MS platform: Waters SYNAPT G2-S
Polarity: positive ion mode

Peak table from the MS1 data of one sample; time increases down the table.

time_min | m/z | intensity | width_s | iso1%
1.99 | 197.926 | 1.4e2 | 5 | -
1.99 | 153.055 | 1.4e2 | 4 | -
2.00 | 268.908 | 2.7e2 | 12 | -
2.00 | 193.915 | 1.3e2 | 17 | -
2.00 | 101.976 | 1.3e2 | 3 | -
2.00 | 187.125 | 1.3e2 | 10 | -
2.00 | 181.983 | 1.1e2 | 3 | -
2.01 | 171.148 | 2.3e2 | 7 | -
2.01 | 538.119 | 1.8e2 | 11 | -
2.01 | 120.080 | 1.2e2 | 4 | -
2.01 | 167.972 | 8.1e1 | 5 | -
2.01 | 306.078 | 4.3e2 | 8 | -
2.01 | 136.920 | 3.3e2 | 4 | -
2.01 | 301.073 | 2.4e2 | 8 | -
2.01 | 229.891 | 1.8e2 | 4 | -
2.01 | 262.863 | 1.1e2 | 14 | -
2.03 | 257.077 | 1.8e2 | 3 | -
2.03 | 100.931 | 1.7e2 | 3 | -
2.03 | 291.864 | 7.5e1 | 2 | -
2.03 | 334.039 | 2.4e2 | 4 | -
2.03 | 194.935 | 1.4e2 | 3 | -
2.03 | 156.889 | 1.2e2 | 11 | -
2.03 | 284.095 | 1.2e2 | 7 | -
2.04 | 484.112 | 5.4e2 | 2 | -
2.04 | 179.989 | 1.5e2 | 2 | -
2.05 | 118.920 | 3.0e2 | 21 | -
2.05 | 166.959 | 1.8e2 | 4 | -
2.05 | 275.876 | 1.8e2 | 3 | -
2.05 | 380.105 | 1.2e2 | 4 | -
2.05 | 279.859 | 9.4e1 | 4 | -
2.05 | 294.837 | 8.6e1 | 4 | -
2.05 | 211.020 | 5.9e1 | 2 | -
2.06 | 156.960 | 3.3e2 | 19 | -
2.06 | 275.108 | 3.1e2 | 4 | -
2.06 | 258.884 | 2.7e2 | 7 | -
2.06 | 194.116 | 2.0e2 | 13 | -
2.06 | 242.980 | 1.9e2 | 9 | -
2.06 | 262.855 | 1.8e2 | 5 | -
2.06 | 236.851 | 1.0e2 | 5 | -
2.06 | 197.907 | 7.6e1 | 4 | -
